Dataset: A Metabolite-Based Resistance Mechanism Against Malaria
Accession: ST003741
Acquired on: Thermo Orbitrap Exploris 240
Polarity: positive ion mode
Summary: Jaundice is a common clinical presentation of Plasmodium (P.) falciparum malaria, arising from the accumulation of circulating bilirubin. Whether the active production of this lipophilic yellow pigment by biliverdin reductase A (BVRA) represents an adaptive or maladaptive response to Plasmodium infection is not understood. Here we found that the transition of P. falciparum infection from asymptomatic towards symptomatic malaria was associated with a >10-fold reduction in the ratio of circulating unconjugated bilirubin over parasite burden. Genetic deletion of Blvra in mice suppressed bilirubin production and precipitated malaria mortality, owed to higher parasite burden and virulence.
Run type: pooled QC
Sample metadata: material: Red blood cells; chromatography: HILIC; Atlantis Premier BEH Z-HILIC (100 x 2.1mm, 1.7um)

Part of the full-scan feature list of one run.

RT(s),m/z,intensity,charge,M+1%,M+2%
90,288.2163,1.1e5,-,-,-
90,223.9432,8.2e4,-,-,-
91,819.2902,2.6e5,-,-,-
91,77.1325,2.2e5,-,-,-
91,438.3781,1.7e5,-,-,-
91,404.3110,8.7e4,-,-,-
92,186.2212,5.3e5,-,-,-
92,685.1658,5.0e5,-,-,-
92,132.1016,3.0e5,-,-,-
92,661.2331,2.8e5,1,48,-
92,90.0547,2.3e5,-,-,-
92,661.1733,2.2e5,1,43,-
92,617.2044,1.7e5,-,-,-
92,68.2426,1.7e5,-,-,-
92,68.6873,1.6e5,-,-,-
92,482.4042,1.6e5,1,29,-
92,341.2427,1.6e5,-,-,-
92,380.3364,1.4e5,-,-,-
92,364.3415,1.2e5,-,-,-
92,803.2955,1.2e5,-,-,-
92,157.0348,1.2e5,-,-,-
92,570.4562,1.0e5,1,33,-
92,705.2422,9.3e4,1,38,-
93,76.0391,4.6e5,-,-,-
93,363.1180,3.4e5,-,-,-
93,669.1783,3.4e5,1,34,27
93,450.3206,2.6e5,-,-,-
93,675.2118,1.6e5,-,-,-
93,154.0451,1.4e5,-,-,-
93,452.3936,1.4e5,1,30,-
93,116.0704,1.3e5,-,-,-
93,408.3676,1.3e5,-,-,-
93,526.4303,1.1e5,-,-,-
93,655.2067,1.1e5,1,36,-
93,512.2017,9.9e4,-,-,-
93,698.1417,8.2e4,-,-,-
93,496.4198,8.1e4,-,-,-
93,660.1656,7.6e4,-,-,-
93,244.1903,7.2e4,-,-,-
94,697.1890,4.0e5,-,-,-
94,139.1226,3.3e5,-,-,-
94,316.2111,3.1e5,-,-,-
94,738.2229,2.9e5,-,-,-
94,200.0912,2.4e5,-,-,-
94,77.2441,2.1e5,-,-,-
94,62.0183,2.0e5,-,-,-
94,89.0594,1.8e5,-,-,-
94,379.1492,1.7e5,-,-,-
94,815.2598,1.6e5,-,-,-
94,301.9569,1.4e5,-,-,-
94,544.2278,1.0e5,-,-,-
94,633.2542,9.8e4,-,-,-
94,300.1817,8.2e4,-,-,-
94,452.3210,7.2e4,-,-,-
95,260.1851,4.6e5,-,-,-
95,202.1797,2.8e5,-,-,-
95,482.3594,2.7e5,-,-,-
95,487.3514,2.7e5,-,-,-
95,225.1327,1.8e5,-,-,-
95,566.3076,1.4e5,-,-,-
95,518.3212,1.3e5,-,-,-
95,513.3177,1.2e5,-,-,-
95,125.1070,7.6e4,-,-,-
96,682.1673,1.1e5,-,-,-
96,502.2915,7.2e4,-,-,-
97,616.2086,3.8e5,-,-,-
97,178.1222,3.8e5,-,-,-
97,616.1490,3.5e5,-,-,-
97,706.2181,2.0e5,1,44,-
97,184.1692,1.8e5,-,-,-
97,194.1171,1.6e5,-,-,-
97,686.1684,1.5e5,-,-,-
98,61.0476,1.8e5,-,-,-
98,84.0805,1.7e5,-,-,-
98,690.1080,1.5e5,1,57,-
98,720.2335,1.1e5,1,48,-
98,146.1172,8.4e4,-,-,-
98,319.1216,7.7e4,-,-,-
98,94.0318,7.2e4,-,-,-
99,146.1536,2.0e5,-,-,-
99,293.1490,1.8e5,-,-,-
99,660.2121,1.0e5,-,-,-
99,651.1440,1.8e5,1,50,-
99,306.1477,8.0e4,-,-,-
100,121.0394,1.5e5,-,-,-
100,217.1543,1.1e5,-,-,-
100,334.2218,9.1e4,-,-,-
101,102.1274,3.5e5,-,-,-
101,194.1171,1.9e5,-,-,-
101,183.0760,9.5e4,-,-,-
101,223.1073,9.0e4,-,-,-
103,299.0803,6.0e5,1,15,-
103,163.0420,3.2e5,-,-,-
103,321.0622,1.6e5,-,-,-
103,337.0361,1.1e5,-,-,-
104,169.0685,5.1e5,-,-,-
104,706.1441,7.6e4,1,39,-
106,835.2852,1.7e5,1,64,-
108,68.5758,4.8e5,-,-,-
108,88.1118,7.4e4,-,-,-
109,176.0736,2.0e5,-,-,-
110,195.1223,3.9e5,-,-,-
110,80.0243,3.7e5,-,-,-
110,200.0913,7.5e4,-,-,-
111,171.1488,2.9e5,-,-,-
111,212.0720,2.0e5,-,-,-
111,111.0914,2.8e5,-,-,-
111,293.1490,1.9e5,1,16,-
111,118.1224,1.5e5,-,-,-
111,184.0964,1.2e5,-,-,-
111,358.2065,1.0e5,-,-,-
112,616.2085,2.0e5,-,-,-
112,190.0471,8.5e4,-,-,-
113,247.1728,1.7e5,-,-,-
113,168.0699,1.2e5,-,-,-
114,123.0550,2.4e5,-,-,-
117,76.0391,3.2e5,-,-,-
117,791.2417,7.3e4,-,-,-
119,230.0954,7.8e4,-,-,-
119,159.0471,7.3e4,-,-,-
120,251.0771,7.1e4,-,-,-
121,258.1695,4.6e5,1,14,-
121,194.1171,2.0e5,-,-,-
122,76.0391,3.2e5,-,-,-
122,314.1804,1.5e5,-,-,-
123,266.1382,1.5e5,-,-,-
123,170.0808,2.3e5,-,-,-
124,616.1630,3.6e5,-,-,-
124,130.1587,2.5e5,-,-,-
124,97.0758,2.1e5,-,-,-
124,160.1077,1.3e5,-,-,-
125,244.1539,2.1e5,1,14,-
125,267.1449,7.3e4,-,-,-
126,132.1016,2.2e5,-,-,-
127,353.0471,1.2e5,1,21,-
128,692.1841,1.8e5,1,40,-
128,130.0860,1.2e5,-,-,-
130,97.0757,2.0e5,-,-,-
131,171.1488,2.8e5,-,-,-
132,76.0391,3.1e5,-,-,-
133,100.1118,1.3e5,-,-,-
135,152.0703,2.6e5,-,-,-
135,120.0653,1.0e5,-,-,-
136,61.0476,1.7e5,-,-,-
137,270.1543,7.0e4,-,-,-
138,76.0391,3.1e5,-,-,-
138,198.1597,1.4e5,-,-,-
139,281.1046,1.2e5,1,16,33
139,298.1854,9.5e4,-,-,-
140,136.0615,6.3e5,1,5,-
140,275.1097,8.1e4,-,-,-
141,377.1449,1.3e5,1,20,-
142,194.1171,2.0e5,-,-,-
142,347.1231,1.7e5,1,20,-
143,139.0499,1.4e5,-,-,-
144,192.1590,1.1e5,1,12,-
148,194.1172,1.9e5,-,-,-
148,99.0914,7.8e4,-,-,-
150,195.1223,4.6e5,-,-,-
150,200.0849,2.4e5,1,10,-
150,268.1036,1.4e5,1,15,-
151,171.1488,3.1e5,-,-,-
151,76.0391,3.0e5,-,-,-
152,68.4644,4.4e5,-,-,-
152,208.1328,1.1e5,-,-,-
152,181.0093,9.3e4,-,-,-
152,196.9833,8.0e4,-,-,-
153,134.1174,3.7e5,-,-,-
153,311.0396,1.1e5,-,-,-
156,137.0425,5.1e5,-,-,-
158,750.2183,8.2e4,1,46,-
158,160.0245,7.8e4,-,-,-
159,114.0659,1.6e5,-,-,-
159,274.0810,1.0e5,-,-,-
160,76.0391,2.8e5,-,-,-
160,195.0985,1.8e5,-,-,-
160,384.2949,8.4e4,-,-,-
160,83.0601,3.1e5,-,-,-
160,251.1386,2.3e5,1,13,-
160,307.1218,1.5e5,-,-,-
160,420.3312,7.1e4,-,-,-
161,182.1033,6.2e5,-,-,-
161,176.9994,2.6e5,-,-,-
161,158.1536,1.5e5,-,-,-
161,265.1179,7.9e4,-,-,-
161,277.1042,7.2e4,-,-,-
162,137.0501,2.5e5,-,-,-
163,234.1504,8.2e4,-,-,-
163,231.0835,7.7e4,-,-,-
164,76.0391,3.5e5,-,-,-
164,337.1323,2.2e5,1,20,-
165,276.1007,3.7e5,-,-,-
165,61.0476,1.7e5,-,-,-
165,680.4786,1.3e5,1,50,-
166,663.4520,7.2e4,1,55,-
167,94.0649,3.4e5,1,7,-
167,209.1016,2.0e5,1,10,-
167,728.1888,1.3e5,1,40,-
167,254.1594,1.1e5,-,-,-
167,232.1347,7.3e4,-,-,-
168,226.1005,1.9e5,-,-,-
170,166.0720,7.6e4,-,-,-
171,172.1329,2.9e5,1,13,-
171,335.1662,1.8e5,1,11,25
172,336.1626,3.4e5,1,13,-
172,651.1442,1.8e5,-,-,-
172,124.0390,1.3e5,-,-,-
172,308.1313,1.1e5,-,-,-
172,335.1422,1.0e5,-,-,-
175,163.1227,1.7e5,-,-,-
176,652.1477,7.8e4,-,-,-
177,200.0848,3.2e5,1,12,-
177,88.0754,1.8e5,-,-,-
178,167.0924,1.6e5,-,-,-
181,171.1489,2.9e5,-,-,-
182,195.1224,4.6e5,-,-,-
183,83.0601,2.6e5,-,-,-
183,61.0476,1.6e5,-,-,-
183,247.1545,8.4e4,-,-,-
184,203.1831,3.2e5,-,-,-
184,862.3114,2.0e5,1,51,16
184,285.0994,1.6e5,-,-,-
184,684.1628,1.5e5,1,48,-
185,248.1411,2.1e5,-,-,-
185,305.1966,1.8e5,-,-,-
185,706.2183,7.4e4,-,-,-
186,269.1255,2.4e5,1,20,-
186,245.1280,2.2e5,-,-,-
186,493.2801,9.6e4,-,-,-
187,247.1371,2.4e5,-,-,-
187,247.1521,2.2e5,-,-,-
187,194.1172,2.0e5,-,-,-
187,184.1441,8.4e4,-,-,-
188,276.1800,2.1e5,-,-,-
188,285.1204,8.2e4,-,-,-
188,291.1810,7.4e4,-,-,-
188,700.1367,7.4e4,-,-,-
189,201.1383,2.1e5,1,12,-
189,174.1486,7.3e4,-,-,-
190,61.0400,1.3e5,-,-,-
192,218.1310,1.6e5,-,-,-
193,240.1016,8.5e4,1,21,-
194,88.0755,1.7e5,-,-,-
195,218.1326,1.8e5,-,-,-
197,194.1172,1.9e5,-,-,-
198,83.0602,2.5e5,1,7,-
200,60.0806,2.7e5,-,-,-
200,61.0476,1.7e5,-,-,-
200,219.1356,8.2e4,-,-,-
201,123.0550,2.1e5,-,-,-
201,185.1282,7.7e4,-,-,-
202,218.1453,1.8e5,-,-,-
203,218.1475,7.4e4,-,-,-
204,194.1172,1.9e5,-,-,-
207,76.0391,3.1e5,-,-,-
207,375.3210,1.2e5,-,-,-
209,190.1070,6.4e5,-,-,-
210,148.1137,4.9e5,-,-,-
210,194.1172,1.6e5,-,-,-
210,708.5101,1.1e5,-,-,-
214,148.1137,6.0e5,-,-,-
214,76.0391,3.0e5,-,-,-
214,105.1037,2.8e5,-,-,-
215,104.1037,2.5e5,-,-,-
215,147.1173,1.6e5,-,-,-
216,122.0962,1.2e5,-,-,-
219,104.0919,1.4e5,-,-,-
219,207.2063,8.0e4,-,-,-
220,105.1037,4.3e5,1,10,-
220,231.1699,1.3e5,-,-,-
220,104.1206,1.2e5,-,-,-
220,276.1007,7.8e4,-,-,-
222,243.1827,7.5e4,-,-,-
224,104.1101,5.1e5,-,-,-
224,104.1118,1.7e5,-,-,-
225,104.0922,1.4e5,-,-,-
226,83.0602,2.3e5,-,-,-
226,284.2062,1.4e5,1,18,-
227,76.0391,3.2e5,-,-,-
227,130.0972,8.9e4,-,-,-
231,186.1485,2.0e5,-,-,-
233,214.1434,1.3e5,-,-,-
234,90.0547,1.5e5,-,-,-
238,105.1101,4.4e5,-,-,-
240,171.1489,2.7e5,-,-,-
241,160.1281,7.9e4,-,-,-
242,83.0602,2.4e5,-,-,-
243,186.1485,5.3e5,-,-,-
243,281.1492,7.2e4,-,-,-
245,160.1358,2.9e5,-,-,-
245,130.1588,2.4e5,-,-,-
245,160.1380,1.1e5,-,-,-
250,186.1485,6.4e5,1,14,-
250,194.1172,1.9e5,-,-,-
250,263.1386,1.1e5,1,14,-
251,137.0455,4.7e5,1,6,-
251,375.3210,2.5e5,1,24,-
251,130.1588,2.4e5,-,-,-
251,144.9819,1.6e5,-,-,-
251,206.1205,1.0e5,-,-,-
251,107.9666,8.2e4,-,-,-
251,127.0724,7.8e4,-,-,-
251,146.9801,7.3e4,-,-,-
252,291.0695,1.8e5,-,-,-
252,160.1285,1.5e5,-,-,-
252,651.1443,1.2e5,1,49,-
252,393.3384,1.0e5,1,21,-
253,269.0877,3.9e5,1,11,-
253,374.3007,3.2e5,1,19,-
253,307.0434,1.8e5,1,12,-
253,273.1382,1.5e5,-,-,-
253,313.1250,1.1e5,-,-,-
253,201.9753,1.1e5,-,-,-
253,287.1538,9.4e4,-,-,-
254,101.0595,2.9e5,-,-,-
254,112.0503,1.0e5,-,-,-
255,151.1438,3.8e5,1,8,-
255,130.1588,2.2e5,-,-,-
255,259.1226,7.9e4,-,-,-
255,123.9405,7.5e4,-,-,-
257,161.1301,8.0e4,-,-,-
263,194.1172,1.9e5,-,-,-
272,195.1224,4.5e5,-,-,-
272,365.1271,1.0e5,-,-,-
273,260.1235,7.9e4,-,-,-
279,204.1263,1.1e5,-,-,-
280,382.1789,7.5e4,-,-,-
282,194.1172,1.6e5,-,-,-
283,246.0903,5.4e5,1,10,8
283,706.2182,8.0e4,1,39,-
283,268.0723,7.2e4,-,-,-
284,171.1489,2.8e5,-,-,-
284,188.1278,1.5e5,-,-,-
285,60.0442,5.4e5,-,-,-
285,133.1050,2.7e5,-,-,-
285,171.1027,2.2e5,-,-,-
286,139.1188,4.9e5,-,-,-
287,166.0896,2.5e5,-,-,-
287,172.1100,8.2e4,-,-,-
288,170.1172,1.8e5,-,-,-
289,336.1694,7.7e4,-,-,-
289,387.0842,7.3e4,-,-,-
290,60.0442,5.5e5,-,-,-
290,168.0926,1.7e5,-,-,-
291,204.1160,4.5e5,-,-,-
291,106.0860,4.3e5,-,-,-
291,173.1093,3.7e5,1,17,-
291,171.1027,3.3e5,-,-,-
291,302.1163,3.2e5,-,-,-
291,123.0550,2.4e5,-,-,-
292,171.1488,2.9e5,-,-,-
292,196.0938,2.1e5,-,-,-
292,281.1491,1.4e5,-,-,-
292,120.1016,8.6e4,-,-,-
292,172.1010,7.9e4,-,-,-
293,79.0210,5.0e5,-,-,-
293,149.0594,2.5e5,-,-,-
293,495.3419,1.2e5,1,36,-
294,787.2741,1.7e5,1,40,-
294,133.0986,1.1e5,-,-,-
295,781.2538,5.9e5,1,50,14
295,171.1027,3.8e5,-,-,-
295,192.0104,1.8e5,-,-,-
295,131.0489,1.1e5,-,-,-
295,190.0859,9.9e4,-,-,-
296,166.0905,2.5e5,-,-,-
296,166.0819,2.4e5,-,-,-
296,137.0706,2.2e5,-,-,-
296,212.1060,1.1e5,-,-,-
296,166.0919,1.1e5,-,-,-
297,204.1162,6.0e5,-,-,-
297,204.1125,1.7e5,-,-,-
297,103.0540,8.8e4,-,-,-
297,172.1014,8.8e4,-,-,-
297,205.1196,3.8e5,-,-,-
297,210.0495,9.4e4,-,-,-
298,240.1225,2.0e5,-,-,-
298,133.0986,1.3e5,-,-,-
299,60.0442,5.3e5,-,-,-
299,619.1624,1.2e5,-,-,-
300,85.0277,1.1e5,-,-,-
300,319.2221,8.2e4,-,-,-
301,205.1196,3.8e5,-,-,-
301,195.1223,3.4e5,-,-,-
301,341.2428,9.0e4,-,-,-
302,85.0282,2.1e5,-,-,-
302,90.0547,1.9e5,-,-,-
302,100.1118,9.2e4,-,-,-
302,151.0961,9.0e4,-,-,-
303,234.0266,7.8e4,-,-,-
304,615.1832,8.3e4,-,-,-
305,204.1326,2.5e5,-,-,-
305,133.0986,2.3e5,-,-,-
305,243.1699,1.2e5,-,-,-
305,749.2757,1.0e5,-,-,-
306,92.1100,5.5e5,-,-,-
306,158.1172,3.8e5,1,14,-
307,145.0493,1.3e5,-,-,-
307,620.1653,7.2e4,-,-,-
308,205.1197,4.4e5,-,-,-
